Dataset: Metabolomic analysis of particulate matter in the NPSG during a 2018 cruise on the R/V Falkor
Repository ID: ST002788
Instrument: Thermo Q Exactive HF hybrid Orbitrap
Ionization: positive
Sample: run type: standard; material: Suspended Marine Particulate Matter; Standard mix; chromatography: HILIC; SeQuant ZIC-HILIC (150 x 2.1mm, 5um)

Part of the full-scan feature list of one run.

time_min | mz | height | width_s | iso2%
0.29 | 390.249 | 7.1e4 | 85 | -
0.29 | 378.249 | 6.8e4 | 66 | -
0.29 | 422.275 | 6.6e4 | 84 | -
0.29 | 260.186 | 5.7e4 | 65 | -
0.29 | 322.222 | 5.4e4 | 51 | -
0.29 | 209.013 | 5.0e4 | 10 | -
0.29 | 374.254 | 3.9e4 | 11 | -
0.29 | 362.254 | 3.7e4 | 7 | -
0.29 | 335.190 | 3.5e4 | 18 | -
0.29 | 339.264 | 3.4e4 | 10 | -
0.31 | 108.081 | 1.3e5 | 40 | -
0.31 | 71.050 | 3.5e4 | 12 | -
0.32 | 404.264 | 6.3e4 | 83 | -
0.32 | 106.066 | 4.8e4 | 76 | -
0.32 | 199.181 | 4.0e4 | 10 | -
0.32 | 142.123 | 3.9e4 | 10 | -
0.32 | 448.291 | 3.8e4 | 9 | -
0.34 | 91.051 | 4.0e4 | 14 | -
0.34 | 164.082 | 3.8e4 | 9 | -
0.34 | 134.071 | 3.8e4 | 4 | -
0.39 | 221.117 | 4.3e4 | 34 | -
0.39 | 354.212 | 3.9e4 | 26 | -
0.40 | 152.128 | 4.8e4 | 40 | -
0.40 | 64.017 | 4.6e4 | 88 | -
0.42 | 100.113 | 1.0e5 | 200 | -
0.42 | 346.186 | 5.3e4 | 84 | -
0.42 | 432.259 | 4.0e4 | 18 | -
0.43 | 275.149 | 4.4e4 | 41 | -
0.43 | 184.105 | 4.0e4 | 8 | -
0.45 | 149.117 | 1.5e5 | 249 | -
0.45 | 240.123 | 4.1e4 | 14 | -
0.45 | 193.134 | 3.8e4 | 24 | -
0.47 | 350.217 | 1.7e5 | 127 | -
0.47 | 346.222 | 1.1e5 | 104 | -
0.47 | 128.107 | 3.8e4 | 15 | -
0.47 | 226.144 | 3.7e4 | 13 | -
0.47 | 338.056 | 3.7e4 | 16 | -
0.48 | 420.259 | 8.8e4 | 110 | -
0.48 | 338.217 | 8.0e4 | 135 | -
0.48 | 330.191 | 5.7e4 | 85 | -
0.48 | 315.301 | 4.9e4 | 90 | -
0.48 | 365.237 | 4.1e4 | 20 | -
0.50 | 332.207 | 1.1e5 | 103 | -
0.50 | 242.223 | 5.9e4 | 76 | -
0.50 | 390.212 | 5.0e4 | 93 | -
0.50 | 183.161 | 4.6e4 | 76 | -
0.50 | 224.128 | 4.2e4 | 39 | -
0.50 | 138.055 | 4.1e4 | 29 | -
0.51 | 153.074 | 5.9e4 | 91 | -
0.51 | 418.244 | 5.7e4 | 118 | -
0.51 | 434.275 | 5.3e4 | 63 | -
0.51 | 344.207 | 4.6e4 | 16 | -
0.51 | 396.223 | 4.4e4 | 18 | -
0.51 | 149.014 | 4.2e4 | 11 | -
0.51 | 192.102 | 3.9e4 | 13 | -
0.51 | 243.159 | 3.4e4 | 9 | -
0.53 | 165.102 | 4.5e4 | 17 | -
0.53 | 126.103 | 4.1e4 | 9 | -
0.53 | 319.195 | 3.5e4 | 9 | -
0.55 | 117.091 | 4.6e4 | 64 | -
0.56 | 410.275 | 5.3e4 | 39 | -
0.56 | 325.201 | 4.4e4 | 29 | -
0.56 | 388.233 | 3.9e4 | 23 | -
0.56 | 119.090 | 3.8e4 | 24 | -
0.56 | 203.092 | 3.6e4 | 9 | -
0.61 | 289.165 | 3.7e4 | 6 | -
0.61 | 271.116 | 3.6e4 | 9 | -
0.64 | 331.175 | 4.1e4 | 20 | -
0.64 | 225.123 | 4.0e4 | 55 | -
0.64 | 140.107 | 3.6e4 | 11 | -
0.65 | 360.238 | 5.7e4 | 102 | -
0.65 | 107.050 | 3.8e4 | 35 | -
0.67 | 163.033 | 4.4e4 | 76 | -
0.67 | 160.097 | 3.7e4 | 30 | -
0.67 | 220.118 | 3.5e4 | 7 | -
0.68 | 287.149 | 5.1e4 | 98 | -
0.70 | 165.102 | 3.6e4 | 9 | -
0.72 | 139.050 | 3.8e4 | 8 | -
0.73 | 259.118 | 4.6e4 | 68 | -
0.73 | 180.045 | 4.4e4 | 14 | -
0.75 | 268.155 | 4.5e4 | 21 | -
0.75 | 228.159 | 4.4e4 | 51 | -
0.75 | 448.254 | 4.3e4 | 15 | -
0.75 | 105.954 | 4.3e4 | 61 | -
0.75 | 226.144 | 3.8e4 | 12 | -
0.76 | 126.103 | 3.8e4 | 10 | -
0.78 | 243.159 | 3.5e4 | 15 | -
0.79 | 434.239 | 4.7e4 | 51 | -
0.79 | 290.269 | 4.0e4 | 40 | -
0.79 | 288.290 | 3.7e4 | 14 | -
0.81 | 402.249 | 4.0e4 | 41 | -
0.81 | 186.160 | 3.5e4 | 11 | -
0.81 | 300.181 | 3.5e4 | 9 | -
0.82 | 313.996 | 6.0e4 | 92 | -
0.82 | 313.143 | 3.9e4 | 22 | -
0.82 | 329.196 | 3.7e4 | 8 | -
0.82 | 137.133 | 3.4e4 | 6 | -
0.84 | 96.056 | 4.5e4 | 20 | -
0.84 | 137.071 | 3.8e4 | 21 | -
0.87 | 258.170 | 3.5e4 | 9 | -
0.89 | 127.050 | 3.9e4 | 28 | -
0.90 | 167.118 | 4.9e4 | 59 | -
0.90 | 125.091 | 4.7e4 | 12 | -
0.90 | 344.207 | 4.2e4 | 29 | -
0.92 | 183.113 | 3.9e4 | 11 | -
0.92 | 354.212 | 3.7e4 | 5 | -
0.92 | 273.170 | 3.5e4 | 23 | -
0.93 | 404.228 | 5.0e4 | 65 | -
0.93 | 126.041 | 3.9e4 | 23 | -
0.93 | 88.040 | 3.6e4 | 22 | -
0.93 | 134.071 | 3.6e4 | 18 | -
0.93 | 216.086 | 3.4e4 | 6 | -
0.93 | 365.237 | 3.4e4 | 9 | -
0.95 | 137.082 | 4.0e4 | 38 | -
0.95 | 124.004 | 3.5e4 | 7 | -
0.98 | 343.174 | 4.0e4 | 8 | -
0.98 | 138.055 | 3.5e4 | 9 | -
0.99 | 350.181 | 6.0e4 | 87 | -
0.99 | 175.112 | 5.1e4 | 88 | -
0.99 | 411.989 | 4.0e4 | 12 | -
0.99 | 137.071 | 3.8e4 | 23 | -
0.99 | 102.022 | 3.7e4 | 6 | -
1.02 | 244.191 | 5.4e4 | 92 | -
1.04 | 193.134 | 4.0e4 | 18 | -
1.06 | 357.191 | 4.9e4 | 67 | -
1.06 | 177.114 | 4.5e4 | 11 | -
1.06 | 271.190 | 4.2e4 | 6 | -
1.06 | 299.185 | 3.6e4 | 9 | -
1.07 | 167.143 | 4.5e4 | 66 | -
1.07 | 173.117 | 3.7e4 | 22 | -
1.07 | 161.133 | 3.5e4 | 11 | -
1.07 | 180.045 | 3.5e4 | 6 | -
1.09 | 191.107 | 4.8e4 | 66 | -
1.09 | 172.181 | 4.1e4 | 14 | -
1.09 | 101.079 | 3.5e4 | 10 | -
1.09 | 240.123 | 3.3e4 | 12 | -
1.10 | 278.211 | 6.4e4 | 97 | -
1.10 | 154.123 | 5.7e4 | 121 | -
1.10 | 289.165 | 4.6e4 | 32 | -
1.10 | 286.165 | 4.2e4 | 22 | -
1.12 | 150.103 | 5.5e4 | 67 | -
1.12 | 337.205 | 5.1e4 | 79 | -
1.12 | 228.159 | 4.6e4 | 29 | -
1.12 | 160.097 | 4.2e4 | 39 | -
1.12 | 164.082 | 4.0e4 | 11 | -
1.12 | 313.143 | 3.9e4 | 27 | -
1.12 | 237.112 | 3.7e4 | 9 | -
1.12 | 197.009 | 3.4e4 | 7 | -
1.13 | 450.270 | 5.2e4 | 81 | -
1.13 | 165.062 | 3.7e4 | 7 | -
1.13 | 126.103 | 3.7e4 | 9 | -
1.15 | 271.116 | 5.3e4 | 49 | -
1.16 | 165.127 | 4.7e4 | 91 | -
1.18 | 295.190 | 4.4e4 | 11 | -
1.19 | 105.045 | 5.6e4 | 99 | -
1.19 | 228.131 | 4.0e4 | 87 | -
1.22 | 137.060 | 4.7e4 | 38 | -
1.22 | 180.044 | 4.1e4 | 18 | -
1.22 | 105.074 | 3.7e4 | 19 | -
1.22 | 191.093 | 3.4e4 | 8 | -
1.24 | 184.105 | 3.7e4 | 17 | -
1.24 | 175.098 | 3.7e4 | 14 | -
1.26 | 207.102 | 4.7e4 | 73 | -
1.26 | 83.086 | 3.7e4 | 17 | -
1.26 | 172.133 | 3.5e4 | 15 | -
1.26 | 281.138 | 3.4e4 | 9 | -
1.27 | 137.107 | 3.7e4 | 11 | -
1.30 | 251.128 | 5.5e4 | 99 | -
1.30 | 127.050 | 4.0e4 | 22 | -
1.30 | 88.040 | 3.7e4 | 9 | -
1.30 | 183.113 | 3.7e4 | 31 | -
1.32 | 90.055 | 3.7e4 | 7 | -
1.33 | 226.108 | 4.7e4 | 62 | -
1.33 | 177.114 | 3.9e4 | 11 | -
1.33 | 221.117 | 3.9e4 | 35 | -
1.35 | 434.238 | 4.8e4 | 23 | -
1.35 | 196.097 | 4.5e4 | 87 | -
1.35 | 126.091 | 4.4e4 | 49 | -
1.35 | 275.091 | 3.9e4 | 14 | -
1.35 | 117.091 | 3.9e4 | 16 | -
1.35 | 207.124 | 3.7e4 | 13 | -
1.39 | 374.217 | 6.3e4 | 89 | -
1.39 | 243.207 | 5.8e4 | 93 | -
1.39 | 88.051 | 5.0e4 | 52 | -
1.39 | 223.097 | 4.7e4 | 72 | -
1.39 | 192.138 | 4.2e4 | 26 | -
1.39 | 404.228 | 4.1e4 | 14 | -
1.39 | 142.123 | 4.0e4 | 56 | -
1.39 | 260.186 | 3.8e4 | 6 | -
1.39 | 362.181 | 3.6e4 | 10 | -
1.39 | 143.107 | 3.5e4 | 16 | -
1.41 | 222.149 | 5.3e4 | 91 | -
1.41 | 225.123 | 4.4e4 | 11 | -
1.41 | 166.071 | 4.0e4 | 18 | -
1.41 | 123.007 | 3.7e4 | 7 | -
1.41 | 232.191 | 3.7e4 | 8 | -
1.41 | 237.987 | 3.5e4 | 14 | -
1.42 | 241.004 | 5.6e4 | 114 | -
1.42 | 167.154 | 5.0e4 | 91 | -
1.42 | 226.144 | 4.2e4 | 18 | -
1.42 | 159.117 | 4.0e4 | 12 | -
1.42 | 140.107 | 3.7e4 | 13 | -
1.42 | 343.174 | 3.3e4 | 6 | -
1.44 | 162.103 | 4.2e4 | 18 | -
1.44 | 273.170 | 3.5e4 | 9 | -
1.46 | 96.056 | 4.4e4 | 24 | -
1.46 | 149.060 | 4.3e4 | 34 | -
1.46 | 216.086 | 4.3e4 | 11 | -
1.46 | 322.222 | 4.2e4 | 5 | -
1.46 | 354.940 | 4.2e4 | 18 | -
1.47 | 268.155 | 4.3e4 | 16 | -
1.47 | 192.102 | 4.2e4 | 49 | -
1.47 | 119.090 | 3.6e4 | 6 | -
1.49 | 354.051 | 8.5e4 | 176 | -
1.49 | 239.022 | 4.0e4 | 19 | -
1.49 | 317.160 | 3.8e4 | 10 | -
1.49 | 83.086 | 3.8e4 | 8 | -
1.50 | 126.103 | 1.2e5 | 4 | -
1.50 | 102.067 | 7.0e4 | 18 | -
1.50 | 137.082 | 6.1e4 | 17 | -
1.50 | 154.098 | 6.1e4 | 57 | -
1.50 | 99.092 | 5.9e4 | 7 | -
1.50 | 138.102 | 5.6e4 | 18 | -
1.50 | 115.087 | 4.9e4 | 6 | -
1.50 | 181.109 | 4.2e4 | 7 | -
1.50 | 105.066 | 4.0e4 | 12 | -
1.50 | 103.051 | 3.7e4 | 8 | -
1.50 | 240.123 | 3.7e4 | 12 | -
1.50 | 381.231 | 3.6e4 | 7 | -
1.52 | 676.308 | 5.0e4 | 6 | -
1.53 | 122.105 | 3.4e4 | 8 | -
1.55 | 466.176 | 1.2e5 | 7 | -
1.55 | 173.117 | 3.9e4 | 9 | -
1.55 | 269.011 | 3.6e4 | 10 | -
1.56 | 505.239 | 5.8e4 | 7 | -
1.56 | 284.295 | 5.0e4 | 65 | -
1.58 | 306.155 | 7.7e4 | 74 | -
1.59 | 393.286 | 5.0e4 | 6 | -
1.59 | 107.050 | 4.7e4 | 10 | -
1.59 | 124.038 | 4.0e4 | 42 | -
1.61 | 301.134 | 1.4e5 | 9 | -
1.61 | 222.170 | 1.2e5 | 6 | -
1.61 | 319.145 | 1.1e5 | 9 | -
1.61 | 223.097 | 1.0e5 | 25 | -
1.61 | 435.218 | 9.8e4 | 9 | -
1.61 | 445.233 | 9.4e4 | 7 | -
1.61 | 177.055 | 9.3e4 | 11 | -
1.61 | 463.250 | 9.1e4 | 10 | -
1.61 | 432.238 | 9.0e4 | 6 | -
1.61 | 479.244 | 7.3e4 | 7 | -
1.61 | 267.122 | 6.8e4 | 17 | -
1.61 | 202.086 | 6.7e4 | 11 | -
1.61 | 464.251 | 5.0e4 | 6 | -
1.61 | 476.245 | 4.6e4 | 6 | -
1.61 | 205.097 | 4.5e4 | 4 | -
1.62 | 404.176 | 1.2e5 | 11 | -
1.62 | 376.181 | 1.2e5 | 10 | -
1.62 | 191.118 | 1.1e5 | 10 | -
1.62 | 101.025 | 5.7e4 | 16 | -
1.64 | 123.117 | 1.6e5 | 435 | -
1.64 | 195.138 | 1.6e5 | 456 | -
1.64 | 105.070 | 1.5e5 | 105 | -
1.64 | 333.123 | 1.4e5 | 9 | -
1.64 | 85.065 | 1.2e5 | 32 | -
1.64 | 71.050 | 8.0e4 | 38 | -
1.64 | 410.239 | 6.5e4 | 121 | -
1.64 | 118.123 | 5.8e4 | 100 | -
1.64 | 262.129 | 5.7e4 | 17 | -
1.64 | 179.143 | 4.9e4 | 106 | -
1.65 | 261.133 | 1.7e5 | 9 | -
1.65 | 187.097 | 1.5e5 | 27 | -
1.65 | 158.154 | 1.3e5 | 16 | -
1.65 | 183.078 | 1.2e5 | 5 | -
1.65 | 285.170 | 9.5e4 | 410 | -
1.65 | 380.264 | 9.2e4 | 11 | -
1.65 | 283.117 | 8.4e4 | 23 | -
1.65 | 420.171 | 8.0e4 | 13 | -
1.65 | 163.112 | 6.8e4 | 136 | -
1.65 | 236.149 | 6.6e4 | 9 | -
1.65 | 115.039 | 6.5e4 | 5 | -
1.65 | 177.091 | 6.4e4 | 169 | -
1.65 | 143.107 | 5.8e4 | 6 | -
1.65 | 149.060 | 5.7e4 | 21 | -
1.65 | 188.071 | 5.3e4 | 6 | -
1.65 | 207.113 | 5.1e4 | 5 | -
1.65 | 198.149 | 4.8e4 | 94 | -
1.67 | 124.084 | 1.4e5 | 466 | -
1.67 | 175.179 | 1.4e5 | 6 | -
1.67 | 228.196 | 1.3e5 | 127 | -
1.67 | 241.107 | 8.3e4 | 368 | -
1.67 | 285.140 | 8.2e4 | 6 | -
1.67 | 206.102 | 6.5e4 | 7 | -
1.67 | 313.164 | 6.5e4 | 120 | -
1.67 | 98.985 | 6.4e4 | 4 | -
1.67 | 157.170 | 6.3e4 | 120 | -
1.67 | 197.008 | 5.1e4 | 36 | -
1.67 | 137.107 | 4.4e4 | 17 | -
1.69 | 193.122 | 1.6e5 | 455 | -
1.69 | 89.060 | 1.3e5 | 8 | -
1.69 | 291.180 | 9.5e4 | 9 | -
1.69 | 347.187 | 8.7e4 | 8 | -
1.69 | 183.138 | 6.5e4 | 120 | -
1.69 | 422.239 | 6.2e4 | 99 | -
1.69 | 357.191 | 6.1e4 | 19 | -
1.69 | 315.180 | 6.0e4 | 129 | -
1.69 | 227.090 | 5.6e4 | 6 | -
1.69 | 127.112 | 5.4e4 | 22 | -
1.69 | 191.107 | 5.2e4 | 20 | -
1.69 | 142.054 | 4.9e4 | 75 | -
1.69 | 273.170 | 4.5e4 | 10 | -
1.70 | 215.128 | 1.8e5 | 381 | -
1.70 | 277.155 | 1.7e5 | 7 | -
1.70 | 216.123 | 1.4e5 | 8 | -
1.70 | 408.223 | 9.8e4 | 189 | -
1.70 | 119.071 | 8.8e4 | 4 | -
1.70 | 279.093 | 8.1e4 | 10 | -
1.70 | 241.134 | 6.5e4 | 5 | -
1.70 | 272.186 | 6.0e4 | 26 | -
1.70 | 180.159 | 6.0e4 | 5 | -
1.70 | 277.199 | 5.7e4 | 121 | -
1.70 | 137.060 | 4.9e4 | 11 | -
1.70 | 228.159 | 4.9e4 | 7 | -
1.72 | 255.159 | 1.3e5 | 54 | -
1.72 | 201.076 | 9.9e4 | 5 | -
1.72 | 378.249 | 4.9e4 | 15 | -
1.72 | 125.091 | 4.6e4 | 43 | -
1.72 | 166.071 | 4.4e4 | 9 | -
1.73 | 102.055 | 1.4e5 | 10 | -
1.73 | 165.195 | 1.0e5 | 6 | -
1.73 | 197.165 | 8.8e4 | 6 | -
1.73 | 253.180 | 5.2e4 | 108 | -
1.75 | 151.179 | 1.0e5 | 5 | -
1.75 | 239.089 | 9.9e4 | 6 | -
1.75 | 313.045 | 8.3e4 | 112 | -
1.75 | 257.100 | 8.3e4 | 5 | -
1.75 | 227.212 | 6.5e4 | 120 | -
1.75 | 311.185 | 5.7e4 | 101 | -
1.75 | 376.197 | 5.6e4 | 91 | -
1.75 | 96.081 | 5.3e4 | 12 | -
1.75 | 239.164 | 5.2e4 | 99 | -
1.75 | 396.223 | 5.0e4 | 56 | -
1.75 | 200.128 | 4.8e4 | 5 | -
1.76 | 157.086 | 1.5e5 | 455 | -
1.76 | 364.197 | 1.2e5 | 30 | -
1.76 | 287.118 | 1.2e5 | 16 | -
1.76 | 257.107 | 1.1e5 | 8 | -
1.76 | 285.132 | 1.0e5 | 10 | -
1.76 | 320.111 | 5.9e4 | 15 | -
1.76 | 438.270 | 5.7e4 | 9 | -
1.76 | 374.217 | 5.6e4 | 26 | -
1.76 | 327.180 | 5.3e4 | 101 | -
1.78 | 144.044 | 1.0e5 | 8 | -
1.78 | 305.129 | 8.9e4 | 9 | -
1.78 | 199.133 | 8.5e4 | 44 | -
1.78 | 329.158 | 6.0e4 | 119 | -
1.78 | 207.138 | 5.3e4 | 92 | -
1.78 | 108.056 | 4.8e4 | 10 | -
1.79 | 157.134 | 8.5e4 | 5 | -
1.81 | 158.081 | 1.5e5 | 7 | -
1.81 | 275.139 | 5.9e4 | 5 | -
1.81 | 167.154 | 5.0e4 | 23 | -
1.81 | 186.944 | 4.8e4 | 6 | -
1.81 | 198.149 | 4.7e4 | 16 | -
1.81 | 315.301 | 4.2e4 | 9 | -
1.82 | 303.113 | 1.6e5 | 14 | -
1.82 | 313.095 | 1.6e5 | 9 | -
1.82 | 289.097 | 1.5e5 | 13 | -
1.82 | 229.172 | 1.2e5 | 9 | -
1.82 | 239.128 | 1.2e5 | 450 | -
1.82 | 150.091 | 7.8e4 | 164 | -
1.82 | 360.201 | 6.8e4 | 36 | -
1.82 | 151.148 | 6.5e4 | 122 | -
1.82 | 230.175 | 6.0e4 | 8 | -
1.84 | 294.191 | 1.8e5 | 9 | -
1.84 | 266.160 | 1.2e5 | 10 | -
1.85 | 271.115 | 1.2e5 | 10 | -
1.85 | 119.070 | 9.7e4 | 14 | -
1.85 | 322.150 | 9.7e4 | 14 | -
1.85 | 88.048 | 6.3e4 | 11 | -
1.85 | 64.016 | 4.6e4 | 6 | -
1.87 | 310.186 | 1.5e5 | 10 | -
1.87 | 325.202 | 4.2e4 | 5 | -
1.88 | 128.107 | 1.2e5 | 28 | -
1.88 | 434.187 | 6.8e4 | 11 | -
1.88 | 117.103 | 4.7e4 | 7 | -
1.90 | 229.144 | 1.3e5 | 424 | -
1.90 | 229.107 | 1.0e5 | 39 | -
1.90 | 332.170 | 9.8e4 | 26 | -
1.90 | 302.160 | 9.0e4 | 278 | -
1.90 | 245.139 | 6.8e4 | 168 | -
1.90 | 192.113 | 5.9e4 | 7 | -
1.90 | 243.207 | 5.9e4 | 8 | -
1.90 | 337.118 | 5.5e4 | 11 | -
1.90 | 153.074 | 4.9e4 | 14 | -
1.90 | 150.103 | 4.5e4 | 14 | -
1.90 | 236.149 | 3.9e4 | 6 | -
1.91 | 320.170 | 1.7e5 | 29 | -
1.91 | 287.149 | 5.9e4 | 19 | -
1.91 | 185.154 | 5.9e4 | 91 | -
1.91 | 112.084 | 5.2e4 | 111 | -
